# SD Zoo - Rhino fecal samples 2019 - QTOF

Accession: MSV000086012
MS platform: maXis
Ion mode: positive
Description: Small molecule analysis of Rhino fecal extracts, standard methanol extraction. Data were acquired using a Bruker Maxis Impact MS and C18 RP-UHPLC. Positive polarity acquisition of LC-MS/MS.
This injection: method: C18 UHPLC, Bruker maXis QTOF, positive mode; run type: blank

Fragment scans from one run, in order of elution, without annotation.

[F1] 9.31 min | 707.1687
strong (>30%): 707.1694
weak (<5%): 357.0690 355.0697 299.0614 356.0706 223.0620 301.0580 361.0281 300.0623 285.0095 431.0887 358.0695 359.0283 360.0318

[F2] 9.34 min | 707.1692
strong (>30%): 707.1684
weak (<5%): 357.0693 355.0706 356.0708 361.0274 223.0645 359.0289 299.0621 301.0594 285.0099 358.0676 300.0630 225.0589 373.0992

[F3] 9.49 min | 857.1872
strong (>30%): 857.1857
medium (5-30%): 123.0419 855.2038 181.0851 137.0580 197.0777 425.2128 237.1109
weak (<5%): 255.1227 195.0977 355.0700 253.1052 251.1233 381.1920

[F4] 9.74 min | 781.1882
strong (>30%): 781.1868
medium (5-30%): 357.0671 355.0704
weak (<5%): 356.0693 299.0624 359.0288 123.0416 209.0784 301.0618 373.1002 285.0108 223.0643 181.0840 197.0792

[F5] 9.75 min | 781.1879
strong (>30%): 781.1873
medium (5-30%): 357.0686
weak (<5%): 356.0692 355.0711 299.0640 361.0254 373.0980 223.0650 359.0300 123.0417 372.1004 300.0653 301.0638 286.0122

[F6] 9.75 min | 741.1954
strong (>30%): 299.0619 359.0280 167.0559 239.0951
medium (5-30%): 300.0624 415.0373 149.0452 225.0430 281.0515 355.0695 360.0295 344.9785 301.0614 341.0186

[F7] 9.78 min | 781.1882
strong (>30%): 781.1865
medium (5-30%): 355.0698 357.0681
weak (<5%): 299.0627 356.0707 223.0642 359.0297 361.0287 300.0627 301.0604 373.0984 360.0294 285.0111 167.0552

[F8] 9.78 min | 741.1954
strong (>30%): 299.0620 359.0287 167.0557 239.0950
medium (5-30%): 300.0628 415.0363 149.0453 225.0429 360.0297 355.0693 281.0512 344.9764 301.0594 341.0187

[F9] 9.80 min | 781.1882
strong (>30%): 781.1877
medium (5-30%): 357.0690 355.0708
weak (<5%): 299.0630 356.0712 223.0634 301.0598 361.0268 359.0290 358.0711 371.1024 360.0301 300.0629 373.0980

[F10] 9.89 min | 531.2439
strong (>30%): 529.4601 123.0420 137.0589
medium (5-30%): 197.0787 255.1204 181.0847 193.0843 195.1005 179.0685 237.1112 251.1273 253.1060 151.0746 165.0514

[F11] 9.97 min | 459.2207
strong (>30%): 123.0417 255.1202 137.0567 269.1390 181.0838 197.0769 183.0627 171.0137 195.0990 237.1103 329.1598
medium (5-30%): 179.0690 223.0942 457.2397

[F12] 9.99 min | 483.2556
strong (>30%): 237.1087 123.0425 181.0826 295.1518 483.2522 195.0990 251.1231 193.0832 209.0791 353.1933 235.1307 221.1162
medium (5-30%): 179.0663 197.0758
